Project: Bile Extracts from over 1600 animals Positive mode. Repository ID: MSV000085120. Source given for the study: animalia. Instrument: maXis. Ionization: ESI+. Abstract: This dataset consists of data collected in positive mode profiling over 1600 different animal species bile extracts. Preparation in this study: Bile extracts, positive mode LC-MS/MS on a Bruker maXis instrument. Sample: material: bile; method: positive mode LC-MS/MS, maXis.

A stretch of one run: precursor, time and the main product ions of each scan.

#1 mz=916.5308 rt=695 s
780.549 100
146.983 59
597.489 47
781.554 38
721.474 32
575.500 21
722.487 18
598.489 17
782.547 15
164.990 9
723.493 8
782.474 7
184.077 7
599.489 7

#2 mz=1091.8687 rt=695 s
780.553 100
781.553 64
782.565 30
721.465 11
807.570 6
146.978 5
783.577 5
778.540 5
597.476 5
184.079 4
778.493 4
779.845 4

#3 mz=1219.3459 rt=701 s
780.552 100
781.554 55
806.566 36
807.570 25
804.551 21
781.488 19
806.515 15
782.575 12
780.431 12
782.524 12
808.581 10
830.553 10
831.579 10
721.467 10

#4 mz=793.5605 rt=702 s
184.074 100
146.983 55
780.547 50
781.564 22
721.477 18
623.507 17
597.492 17
609.485 13
747.503 13
782.559 10
722.496 9
575.505 9
598.487 8
733.484 8

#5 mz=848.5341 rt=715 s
780.547 100
146.981 84
597.480 56
721.471 54
781.553 48
575.500 25
722.475 25
598.481 22
782.555 13
576.500 9
723.475 6
599.492 6
780.350 4
164.993 4

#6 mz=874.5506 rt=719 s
146.982 100
806.565 87
747.488 53
807.578 52
623.495 50
298.156 39
804.537 30
621.485 26
184.070 24
748.486 23
624.491 22
805.543 13
601.504 13
746.473 9

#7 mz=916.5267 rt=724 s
780.551 100
146.981 73
721.468 58
781.537 44
597.478 42
598.484 31
722.480 27
575.506 21
782.555 14
575.457 10
781.425 6
723.478 6
465.232 5
723.434 5

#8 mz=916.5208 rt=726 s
780.551 100
146.980 58
781.556 54
721.477 52
597.478 50
722.477 21
598.475 19
575.498 19
782.572 12
780.435 11
722.434 10
576.516 8
782.514 8
465.232 7

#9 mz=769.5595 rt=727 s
184.073 100
758.567 12
721.476 10
146.981 9
759.567 7
185.076 7
597.483 6
722.478 4
766.521 3

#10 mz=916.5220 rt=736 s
780.547 100
781.552 44
721.473 41
146.981 38
597.481 34
722.475 20
598.486 15
782.552 11
575.498 10
576.497 4
226.950 4
723.482 4
780.369 3
781.400 3

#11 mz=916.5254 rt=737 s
780.549 100
781.554 48
721.477 44
146.982 41
597.483 36
722.475 18
598.487 15
575.497 13
782.555 12
576.506 6
723.486 5
599.496 3
226.954 3

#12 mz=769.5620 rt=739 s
184.074 100
146.982 12
758.571 12
721.477 9
597.484 8
759.572 6
185.077 5
766.536 5
722.478 4
598.486 4
575.500 3

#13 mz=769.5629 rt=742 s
184.073 100
758.570 12
146.983 9
721.482 9
597.489 6
759.570 6
185.076 6
575.504 3
722.482 3

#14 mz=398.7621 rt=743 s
337.203 100
338.207 27
319.194 18
355.214 14
331.212 12
163.016 10
184.075 8
356.214 5
339.206 4
124.997 4
181.030 4
320.195 4
313.206 3

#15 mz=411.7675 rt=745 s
337.203 100
339.218 31
338.206 19
319.191 19
355.212 13
357.230 11
343.191 11
163.018 11
216.978 9
181.027 8
321.220 8
184.071 8
361.205 7
125.002 6

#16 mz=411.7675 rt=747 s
337.203 100
339.220 30
319.195 21
338.204 17
355.213 16
343.196 14
184.073 13
163.015 12
357.235 10
181.027 9
216.978 9
125.000 8
321.212 7
337.135 6

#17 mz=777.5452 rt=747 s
721.476 100
597.480 66
146.982 65
184.073 37
722.478 28
598.488 26
575.499 24
502.330 19
478.328 19
503.330 10
576.501 9
465.236 6
502.272 5
479.332 5

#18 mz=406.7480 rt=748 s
335.164 100
333.153 28
163.016 23
336.169 21
351.160 14
353.170 13
184.074 13
124.999 11
181.027 8
331.134 8
255.065 7
334.155 7
347.184 6
352.165 5

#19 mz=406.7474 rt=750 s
335.165 100
163.016 29
333.153 24
336.167 21
184.072 15
353.176 14
351.161 13
255.070 10
181.029 10
124.999 10
334.158 9
331.137 8
327.162 6
256.002 5

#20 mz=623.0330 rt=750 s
540.005 100
623.031 83
477.987 43
558.018 41
475.995 26
393.968 22
455.985 18
331.955 16
415.975 15
351.959 14
541.007 13
413.977 13
289.945 9
353.956 9

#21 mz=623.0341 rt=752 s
623.031 100
540.005 100
477.987 39
558.018 34
475.993 24
393.971 23
455.989 19
541.013 16
413.972 14
415.971 12
331.956 12
351.956 10
457.986 10
289.939 6

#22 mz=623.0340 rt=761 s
540.008 100
623.031 87
477.991 41
558.018 35
475.994 22
393.970 22
455.988 21
415.974 15
331.953 14
413.975 14
541.008 12
351.961 8
289.944 7
457.979 7

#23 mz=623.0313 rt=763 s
540.008 100
623.032 77
477.989 32
558.018 32
393.971 23
475.994 22
415.973 16
455.984 15
413.977 15
541.008 12
331.957 12
351.961 8
289.939 7
457.981 6

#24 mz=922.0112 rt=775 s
922.014 100
301.141 54
302.146 10
302.086 3
342.162 3
789.991 3
678.030 2
696.790 2
174.038 2

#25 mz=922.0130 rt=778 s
922.016 100
301.138 61
302.142 7
644.004 4
790.006 4
301.024 3
303.135 2
678.009 2

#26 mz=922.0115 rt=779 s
922.011 100
301.140 49
302.142 11
301.058 3
677.972 3
644.023 3
790.010 2
574.656 2
319.149 1

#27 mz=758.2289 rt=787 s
184.073 100
299.065 66
355.074 31
239.092 24
359.027 23
429.085 20
503.098 20
300.070 16
225.047 16
415.029 15
167.056 13
226.046 12
360.036 12
301.058 11

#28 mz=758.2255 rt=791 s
184.073 100
299.061 50
359.026 30
239.096 25
225.042 24
167.057 23
281.052 12
355.056 12
360.026 12
301.065 10
415.039 10
344.967 9
185.079 9
429.063 9

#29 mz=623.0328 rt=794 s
540.005 100
623.032 92
477.989 39
558.018 35
393.971 24
475.994 24
455.988 20
413.978 14
415.972 14
541.010 14
331.953 11
351.959 10
289.943 7
457.981 6

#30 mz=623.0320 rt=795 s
623.031 100
540.006 99
477.988 37
558.018 36
393.969 22
475.994 22
455.990 21
413.974 15
415.970 15
541.007 12
331.954 12
351.959 10
289.943 8
457.984 6

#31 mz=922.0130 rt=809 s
922.012 100
301.145 17
302.142 5
622.018 2
790.008 2
302.100 1
301.066 1
677.971 1
194.120 1
678.964 1
381.234 1
483.056 1
790.973 1
509.366 1

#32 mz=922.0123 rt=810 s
922.012 100
301.138 20
302.134 4
677.966 2
789.989 2
301.084 2
301.054 1
622.019 1
565.997 1
453.968 1
552.653 1
342.916 1
301.031 1

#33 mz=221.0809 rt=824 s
149.024 100
149.003 33
121.023 12
216.978 9
169.061 7
145.068 7
98.971 6
119.001 5
148.975 5
217.082 5
120.068 5

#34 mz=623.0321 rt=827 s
540.007 100
623.031 85
477.989 40
558.016 31
475.995 23
393.970 23
455.987 20
413.977 17
415.969 15
331.954 12
351.961 12
541.007 11
289.943 6
559.024 6

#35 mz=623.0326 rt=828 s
540.007 100
623.032 79
477.986 35
558.017 31
475.994 24
393.971 21
455.987 20
413.977 17
415.973 14
541.010 11
331.955 11
351.960 8
457.984 7
289.945 6

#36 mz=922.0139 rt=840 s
922.013 100
301.140 13
302.150 5
789.987 3
643.992 1
677.985 1
789.889 1
301.074 1
677.942 1
143.062 1
246.107 1
242.086 1
619.903 1
196.996 1

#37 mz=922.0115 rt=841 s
922.007 100
301.133 13
790.008 3
302.142 3
677.982 2
644.011 2
677.899 2
789.954 2
791.028 1
678.971 1
467.866 1
671.508 1
573.922 1
